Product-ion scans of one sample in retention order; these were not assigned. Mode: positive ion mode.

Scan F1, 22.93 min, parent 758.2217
[147.0657,18]
[149.0451,63]
[167.0553,8]
[184.0736,87]
[207.0328,10]
[221.0847,47]
[225.0434,31]
[239.0950,15]
[266.9990,6]
[281.0515,100]
[285.0099,13]
[299.0621,70]
[326.9663,13]
[341.0184,73]
[344.9766,19]
[355.0707,44]
[359.0290,53]
[400.9853,6]
[415.0372,58]
[429.0888,13]
[475.0062,7]

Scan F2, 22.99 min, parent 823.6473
[184.0602,100]
[764.6968,7]
[765.6758,14]

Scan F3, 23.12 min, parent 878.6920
[184.0175,100]
[185.0164,19]
[186.0257,5]
[818.6973,4]
[819.6372,5]

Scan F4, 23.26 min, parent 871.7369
[633.4506,11]
[688.5334,100]
[689.5402,12]
[746.6171,4]
[812.5813,58]
[813.5650,59]
[853.2828,9]
[853.9125,9]
[854.6408,6]
[863.4426,5]

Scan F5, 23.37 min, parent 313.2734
[67.0707,5]
[81.1124,30]
[83.1154,25]
[85.1138,11]
[95.1264,30]
[97.1071,17]
[123.1501,26]
[125.0907,10]
[137.1552,19]
[151.1914,11]
[165.1248,8]
[221.2318,12]
[239.2489,90]
[257.2768,100]
[295.1695,8]

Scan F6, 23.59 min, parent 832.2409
[147.0660,8]
[149.0452,30]
[167.0553,4]
[184.0736,4]
[207.0326,4]
[221.0848,44]
[225.0434,17]
[239.0951,15]
[266.9995,9]
[281.0516,46]
[285.0102,21]
[299.0623,34]
[326.9667,6]
[341.0185,22]
[344.9772,8]
[355.0708,100]
[359.0291,18]
[400.9858,11]
[415.0374,24]
[418.9955,5]
[429.0896,6]

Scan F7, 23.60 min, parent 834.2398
[147.0654,17]
[149.0450,52]
[184.0740,7]
[207.0321,6]
[221.0846,77]
[222.0842,15]
[223.0805,13]
[225.0428,25]
[239.0951,22]
[241.0926,7]
[266.9995,9]
[281.0511,59]
[282.0516,22]
[283.0481,23]
[285.0099,27]
[286.0100,9]
[287.0070,8]
[299.0620,44]
[300.0630,16]
[301.0597,16]
[341.0177,26]
[342.0178,11]
[343.0164,15]
[344.9781,8]
[346.9733,6]
[355.0704,100]
[356.0719,51]
[357.0683,69]
[359.0282,22]
[360.0282,10]
[361.0266,13]
[401.9823,8]
[402.9819,11]
[415.0361,22]
[416.0370,10]
[417.0351,19]

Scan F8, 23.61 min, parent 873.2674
[425.2776,5]
[426.3898,5]
[513.8372,5]
[688.8786,10]
[689.7037,26]
[690.5649,20]
[733.0348,5]
[743.5847,5]
[813.6088,100]
[814.7295,42]
[828.1906,4]
[836.7745,8]
[837.7075,10]
[841.6656,4]
[842.7300,4]
[843.6846,6]
[846.7393,5]
[854.2083,5]
[855.0231,13]
[855.7748,18]
[856.6747,8]

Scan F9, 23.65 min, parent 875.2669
[184.0251,27]
[205.0232,5]
[340.2377,4]
[551.3141,6]
[565.8251,4]
[587.5204,8]
[608.4791,4]
[692.7319,11]
[699.4530,5]
[786.5620,7]
[795.7452,9]
[814.5112,7]
[815.6406,100]
[816.6914,89]
[831.7119,5]
[845.5917,5]
[846.6298,7]
[849.6248,7]
[856.8038,9]
[857.7195,18]

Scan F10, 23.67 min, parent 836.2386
[146.9821,12]
[184.0738,5]
[357.0682,7]
[652.6014,100]
[653.6051,30]
[776.5944,33]
[777.5966,10]

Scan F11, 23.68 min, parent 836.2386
[357.0339,6]
[776.6497,100]
[777.6330,50]

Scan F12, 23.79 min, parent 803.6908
[184.0965,100]
[185.0439,18]
[186.0458,4]
[784.7669,14]
[785.7653,14]

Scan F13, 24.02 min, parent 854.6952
[184.0045,100]
[185.0178,13]
[794.6837,10]
[795.6428,20]

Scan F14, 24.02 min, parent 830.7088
[184.0567,24]
[185.0746,5]
[668.7358,100]
[787.5656,5]
[812.7781,9]

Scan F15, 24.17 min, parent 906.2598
[147.0658,10]
[149.0452,43]
[167.0556,6]
[184.0738,33]
[207.0329,12]
[221.0849,68]
[225.0435,35]
[239.0954,21]
[266.9998,12]
[281.0516,46]
[285.0102,25]
[295.1038,6]
[299.0623,36]
[326.9664,4]
[341.0186,75]
[344.9772,7]
[355.0708,100]
[359.0292,60]
[400.9857,17]
[415.0377,18]
[418.9968,5]
[429.0896,31]
[475.0032,5]

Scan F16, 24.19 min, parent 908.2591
[147.0657,18]
[149.0450,69]
[151.0417,9]
[207.0324,10]
[221.0847,100]
[222.0848,18]
[223.0811,21]
[225.0434,50]
[226.0423,8]
[239.0952,27]
[266.9987,15]
[281.0515,57]
[282.0523,23]
[283.0488,14]
[285.0096,36]
[286.0105,9]
[287.0055,9]
[299.0621,43]
[300.0627,13]
[301.0579,13]
[341.0183,75]
[342.0185,31]
[343.0156,37]
[355.0704,94]
[356.0715,53]
[357.0680,53]
[359.0291,50]
[360.0296,24]
[361.0268,31]
[400.9844,13]
[402.9832,12]
[415.0383,13]
[417.0353,14]
[429.0890,28]
[430.0910,14]
[431.0889,22]

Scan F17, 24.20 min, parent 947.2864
[548.4077,36]
[549.1756,14]
[563.4802,23]
[567.5542,14]
[574.5735,13]
[578.5312,15]
[667.0826,15]
[672.8018,15]
[687.3381,13]
[697.5292,13]
[705.9080,17]
[708.3738,20]
[759.6921,23]
[770.6368,13]
[796.8630,19]
[803.0088,14]
[805.5457,17]
[815.7778,26]
[822.8276,16]
[837.7129,49]
[846.2165,20]
[864.9125,41]
[866.0422,16]
[872.6422,18]
[873.8775,19]
[886.7081,44]
[887.8060,40]
[888.7122,26]
[889.8076,27]
[897.5412,21]
[904.7955,17]
[910.8931,26]
[911.7671,18]
[928.7935,52]
[929.5896,100]
[930.7028,32]

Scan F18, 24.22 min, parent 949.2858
[318.3036,21]
[444.4125,12]
[503.4270,17]
[506.3606,20]
[553.4113,13]
[565.1506,18]
[570.4563,11]
[583.6171,19]
[603.6166,31]
[617.3783,23]
[636.2131,33]
[661.5189,24]
[677.9812,12]
[735.5644,15]
[761.8350,13]
[809.5056,15]
[811.7169,19]
[818.6663,25]
[837.7300,66]
[838.6483,17]
[859.2191,12]
[859.8997,12]
[863.7632,100]
[864.7476,72]
[875.6785,13]
[876.7748,14]
[886.8148,22]
[889.5880,20]
[890.7805,26]
[898.8930,32]
[912.8874,26]
[914.9775,11]
[927.8912,12]
[931.3033,91]
[932.0801,57]
[932.9219,36]

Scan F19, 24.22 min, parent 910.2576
[147.0661,18]
[149.0452,78]
[151.0415,23]
[184.0735,34]
[221.0850,94]
[222.0850,44]
[223.0814,33]
[225.0428,55]
[226.0415,14]
[227.0403,27]
[239.0954,27]
[266.9988,17]
[281.0508,57]
[282.0526,30]
[283.0488,44]
[285.0104,31]
[287.0097,26]
[299.0627,36]
[301.0605,35]
[341.0192,64]
[342.0173,44]
[343.0160,78]
[344.0171,26]
[355.0703,92]
[356.0708,51]
[357.0683,100]
[358.0680,33]
[359.0300,57]
[360.0281,48]
[361.0276,62]
[363.0263,18]
[402.9841,15]
[417.0339,18]
[430.0930,16]
[431.0861,37]
[432.0826,14]

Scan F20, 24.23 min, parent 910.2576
[266.9504,6]
[281.1046,8]
[281.9881,9]
[283.0002,7]
[341.0435,13]
[342.1599,10]
[343.0400,14]
[343.9922,8]
[355.0400,27]
[356.1555,27]
[357.0945,50]
[358.1238,13]
[359.0665,12]
[429.1533,38]
[430.0765,41]
[431.0829,100]
[432.1644,37]
[433.1596,29]
[505.0759,6]
[507.2586,6]
[633.5685,4]
[635.4871,6]
[872.9685,5]
[873.7402,5]
[891.6942,13]
[893.0106,25]

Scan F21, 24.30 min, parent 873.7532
[184.1515,6]
[439.4207,6]
[469.3939,10]
[526.3626,6]
[566.4813,8]
[590.6049,11]
[602.4603,6]
[615.5782,9]
[617.7128,16]
[633.3287,7]
[634.6562,12]
[635.4690,59]
[654.5292,16]
[669.5057,5]
[689.2656,6]
[690.1781,37]
[690.8621,44]
[691.7210,11]
[705.5707,7]
[743.4030,8]
[750.8289,6]
[779.7034,10]
[811.9366,6]
[813.9353,22]
[814.7325,29]
[815.7410,46]
[826.8559,6]
[828.7877,7]
[837.8233,46]
[838.9001,29]
[839.8608,22]
[841.4411,8]
[843.8193,11]
[844.9909,8]
[855.6117,100]
[856.5157,42]

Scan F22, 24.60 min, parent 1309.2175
[1101.0291,7]
[1115.1483,5]
[1189.0532,52]
[1276.5120,24]
[1277.2014,100]
[1292.4897,13]
[1293.2096,49]

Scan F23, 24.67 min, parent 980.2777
[147.0658,19]
[149.0451,74]
[167.0556,10]
[207.0326,17]
[221.0847,94]
[225.0434,52]
[239.0953,28]
[266.9996,15]
[281.0514,100]
[285.0099,30]
[295.1041,6]
[299.0622,78]
[326.9658,12]
[341.0183,90]
[344.9771,16]
[355.0706,93]
[359.0290,74]
[400.9854,17]
[415.0373,47]
[418.9974,5]
[429.0891,27]
[475.0038,10]

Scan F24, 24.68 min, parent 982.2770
[147.0659,29]
[149.0452,97]
[151.0419,11]
[207.0333,16]
[221.0848,100]
[222.0854,22]
[223.0806,13]
[225.0434,59]
[226.0442,13]
[239.0956,36]
[266.9998,13]
[281.0515,97]
[282.0519,32]
[283.0491,23]
[285.0101,30]
[286.0097,13]
[299.0623,74]
[300.0633,22]
[301.0593,19]
[341.0185,78]
[342.0189,32]
[343.0164,33]
[344.9767,11]
[355.0710,76]
[356.0714,35]
[357.0687,32]
[359.0291,58]
[360.0284,26]
[361.0272,24]
[400.9852,14]
[415.0378,29]
[416.0384,15]
[417.0357,19]
[429.0899,15]
[430.0911,11]
[431.0875,13]

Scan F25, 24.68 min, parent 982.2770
[221.1065,8]
[248.9245,5]
[266.9797,11]
[281.0321,74]
[282.0282,28]
[283.0454,28]
[284.9293,4]
[295.1720,4]
[299.0347,15]
[300.0653,6]
[301.0451,5]
[324.9612,5]
[340.9991,34]
[341.9943,13]
[342.9666,15]
[355.0743,52]
[356.0763,23]
[357.0703,28]
[358.9128,6]
[415.0939,8]
[416.0938,4]
[417.1277,6]
[429.0779,100]
[430.0992,62]
[431.0969,76]
[503.0612,78]
[504.1314,55]
[505.1125,80]
[963.8744,7]
[965.1719,31]

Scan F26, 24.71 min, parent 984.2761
[221.1313,5]
[251.0117,6]
[266.2921,6]
[267.0095,8]
[269.0078,8]
[281.1164,42]
[281.9949,31]
[283.1064,37]
[284.0351,13]
[285.1348,9]
[299.0037,12]
[301.0955,9]
[325.0128,5]
[327.0241,5]
[341.0461,20]
[342.0663,12]
[343.0953,23]
[344.2850,5]
[355.1263,27]
[356.0721,26]
[357.1456,40]
[358.0867,11]
[359.0275,6]
[417.0720,11]
[429.1293,55]
[430.1012,52]
[431.1199,100]
[432.0904,46]
[433.1276,25]
[503.2081,30]
[504.1456,38]
[505.0996,77]
[506.0891,37]
[507.1260,38]
[965.7891,5]
[967.1643,43]

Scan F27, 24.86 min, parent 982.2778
[97.9678,21]
[147.0658,28]
[149.0449,54]
[171.0538,18]
[184.0706,18]
[184.8968,19]
[208.9288,16]
[221.0850,100]
[225.0424,66]
[246.2160,19]
[281.0500,85]
[287.0110,22]
[299.0630,52]
[300.0630,29]
[341.0179,72]
[343.0136,31]
[355.0711,71]
[356.0683,37]
[359.0305,64]
[361.0276,24]
[415.0371,30]
[501.3792,18]
[504.0469,26]
[559.2096,20]
[576.4702,26]
[591.9585,23]
[846.2475,22]
[917.5756,22]

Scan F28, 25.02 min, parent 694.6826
[309.2831,23]
[311.3166,32]
[423.3599,5]
[438.4615,5]
[618.6518,9]
[634.4440,9]
[635.4846,7]
[636.6545,22]
[658.7798,8]
[676.6815,100]
[677.5505,20]
[685.8214,5]

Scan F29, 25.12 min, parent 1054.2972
[147.0658,22]
[149.0450,77]
[150.0435,7]
[167.0557,10]
[207.0329,15]
[221.0847,100]
[222.0851,21]
[225.0433,60]
[226.0438,12]
[239.0953,30]
[240.0957,7]
[267.0002,21]
[281.0514,86]
[282.0512,30]
[285.0098,43]
[286.0107,14]
[299.0621,68]
[300.0623,24]
[326.9666,10]
[327.9659,6]
[341.0183,61]
[342.0190,27]
[344.9761,16]
[345.9763,5]
[355.0705,95]
[356.0712,50]
[359.0290,49]
[360.0290,21]
[400.9850,17]
[401.9845,9]
[415.0374,30]
[416.0384,16]
[419.9971,5]
[429.0888,6]
[430.0891,8]
[475.0074,5]

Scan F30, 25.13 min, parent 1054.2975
[147.0654,13]
[149.0450,57]
[167.0558,6]
[207.0326,12]
[221.0845,88]
[225.0433,47]
[239.0952,24]
[266.9991,18]
[281.0513,81]
[285.0099,27]
[295.1040,5]
[299.0619,55]
[324.9853,4]
[326.9659,10]
[341.0181,65]
[344.9769,13]
[355.0706,100]
[359.0295,41]
[400.9850,16]
[415.0379,30]
[429.0879,13]
[475.0048,4]

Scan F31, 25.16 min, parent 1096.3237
[429.4642,16]
[489.2626,17]
[583.4302,21]
[602.3702,11]
[603.5273,15]
[673.6178,23]
[675.4192,27]
[707.2098,17]
[723.3187,42]
[747.8615,11]
[761.5397,36]
[765.5204,15]
[769.0571,19]
[787.6898,20]
[788.8074,14]
[789.6907,24]
[799.6236,17]
[813.7453,74]
[850.4888,16]
[852.9905,23]
[877.6945,20]
[915.2848,14]
[924.8724,20]
[941.1149,23]
[962.7007,14]
[1008.3080,18]
[1011.2466,57]
[1036.6034,70]
[1039.0569,21]
[1058.8997,11]
[1061.8488,14]
[1069.3031,13]
[1076.1338,18]
[1078.1611,100]
[1078.9900,25]
[1080.0146,13]

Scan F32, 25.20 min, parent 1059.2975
[266.9922,11]
[268.0262,7]
[269.0700,10]
[281.0540,38]
[282.0408,23]
[283.0132,34]
[284.0997,14]
[285.0856,11]
[299.1016,12]
[301.0521,7]
[327.0870,8]
[341.0468,7]
[342.0051,13]
[343.0204,15]
[344.0579,8]
[355.0587,66]
[356.0928,66]
[357.0875,100]
[358.0516,51]
[359.0098,37]
[360.0024,7]
[429.0890,19]
[430.1729,36]
[431.1032,46]
[432.1649,37]
[433.1183,20]
[503.0717,15]
[504.0977,25]
[505.1191,48]
[506.2172,42]
[507.1105,19]
[508.1529,9]
[999.7869,9]
[1040.9091,16]
[1041.7561,18]
[1042.4182,37]

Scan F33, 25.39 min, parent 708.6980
[323.2338,5]
[409.3888,4]
[435.4116,8]
[480.5260,5]
[518.3021,5]
[607.5103,5]
[623.3240,5]
[632.6917,38]
[648.5429,6]
[649.5348,7]
[650.6684,100]
[651.7675,4]
[652.7461,4]
[662.7942,14]
[663.4790,40]
[664.2458,9]
[672.5543,5]
[673.4401,7]
[690.6480,66]
[691.5743,20]

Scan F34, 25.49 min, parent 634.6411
[264.2977,20]
[265.2759,27]
[266.2864,15]
[604.7132,10]
[616.6774,100]
[617.4172,6]

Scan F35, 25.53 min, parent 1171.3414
[356.9956,11]
[373.0440,21]
[637.7196,5]
[816.6288,18]
[821.4666,28]
[836.6257,17]
[915.8010,19]
[918.7964,8]
[919.9679,23]
[937.9697,14]
[1013.8363,13]
[1057.2306,16]
[1074.6454,9]
[1080.8230,5]
[1086.6184,17]
[1097.8723,14]
[1107.1395,32]
[1110.5537,14]
[1112.8455,55]
[1113.8834,12]
[1119.8826,8]
[1127.6033,42]
[1131.9309,14]
[1148.1613,25]
[1153.2496,100]

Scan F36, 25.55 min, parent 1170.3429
[491.5081,16]
[525.4294,15]
[595.4020,37]
[743.8852,29]
[771.8680,24]
[782.8428,15]
[846.9565,23]
[877.7375,20]
[942.2286,33]
[966.4519,34]
[980.8906,9]
[1010.6239,20]
[1109.8160,26]
[1111.0605,20]
[1126.8895,52]
[1131.2620,31]
[1134.2534,56]
[1135.2286,33]
[1136.2866,17]
[1141.3114,28]
[1152.6222,100]
[1153.3009,47]
[1158.4731,24]

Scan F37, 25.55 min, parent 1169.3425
[499.3796,6]
[521.2049,7]
[558.8277,9]
[578.3983,25]
[607.3212,7]
[727.4136,8]
[763.8927,7]
[766.6498,5]
[821.8408,9]
[825.6915,9]
[834.7229,16]
[863.6512,11]
[882.1224,15]
[886.7062,7]
[893.8571,6]
[935.7325,14]
[958.9426,13]
[981.3432,15]
[1006.3060,13]
[1011.4666,9]
[1039.6859,6]
[1055.8738,17]
[1065.8094,6]
[1067.1213,13]
[1083.2808,25]
[1084.9609,7]
[1088.3051,7]
[1110.0739,7]
[1110.8911,6]
[1112.1414,24]
[1113.0464,6]
[1134.2716,18]
[1140.1060,14]
[1150.9426,100]
[1151.7415,25]
[1152.6796,8]

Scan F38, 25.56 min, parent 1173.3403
[265.0206,13]
[379.2419,50]
[565.6540,44]
[595.9579,13]
[628.5996,68]
[635.4833,18]
[643.6399,45]
[721.8326,28]
[723.4832,51]
[839.6770,51]
[849.4598,25]
[883.4258,22]
[961.6100,28]
[985.7885,24]
[1021.0848,38]
[1052.1128,48]
[1063.2145,57]
[1068.2600,63]
[1113.0060,43]
[1113.6707,100]
[1125.5474,13]
[1129.6094,21]
[1132.0227,25]
[1145.2878,18]
[1150.3466,32]
[1155.9219,92]

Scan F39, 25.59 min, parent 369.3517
[95.0736,4]
[109.1468,3]
[123.0894,4]
[135.1137,14]
[147.1071,14]
[149.1350,12]
[161.1161,22]
[163.1602,6]
[165.1349,5]
[175.2182,12]
[179.2215,6]
[189.1678,13]
[193.1734,4]
[201.1639,4]
[203.1698,16]
[205.2253,6]
[215.2447,12]
[217.2474,7]
[219.1804,9]
[229.1817,11]
[233.2101,18]
[243.1662,28]
[245.1902,5]
[247.2117,8]
[257.2201,17]
[259.2131,15]
[271.3250,4]
[273.2041,12]
[281.0438,4]
[285.2690,5]
[287.3412,17]
[299.1758,4]
[313.3777,5]
[327.1842,4]
[351.1571,9]
[369.3473,100]

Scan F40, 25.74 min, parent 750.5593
[390.2517,6]
[432.4354,8]
[451.3998,89]
[453.4440,100]
[463.4158,15]
[465.4483,43]
[477.5425,26]
[479.4604,89]
[491.4617,50]
[493.5345,31]
[505.4121,19]
[507.4896,56]
[508.4105,7]
[519.4616,21]
[521.4462,14]
[533.6129,31]
[535.4771,17]
[547.6244,32]
[549.5752,43]
[561.5685,47]
[563.5869,11]
[575.5847,59]
[589.6007,30]
[603.7328,10]
[620.5540,5]
[626.7726,16]
[665.3754,5]
[689.7614,8]
[690.6061,18]
[692.5619,6]
[706.2960,5]
[714.4835,6]
[715.7546,15]
[731.9073,13]
[732.7900,48]
[733.8047,62]

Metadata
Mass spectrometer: LTQ Velos ETD
Method: LC-MS/MS lipidomics positive mode
Run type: pooled QC
Title: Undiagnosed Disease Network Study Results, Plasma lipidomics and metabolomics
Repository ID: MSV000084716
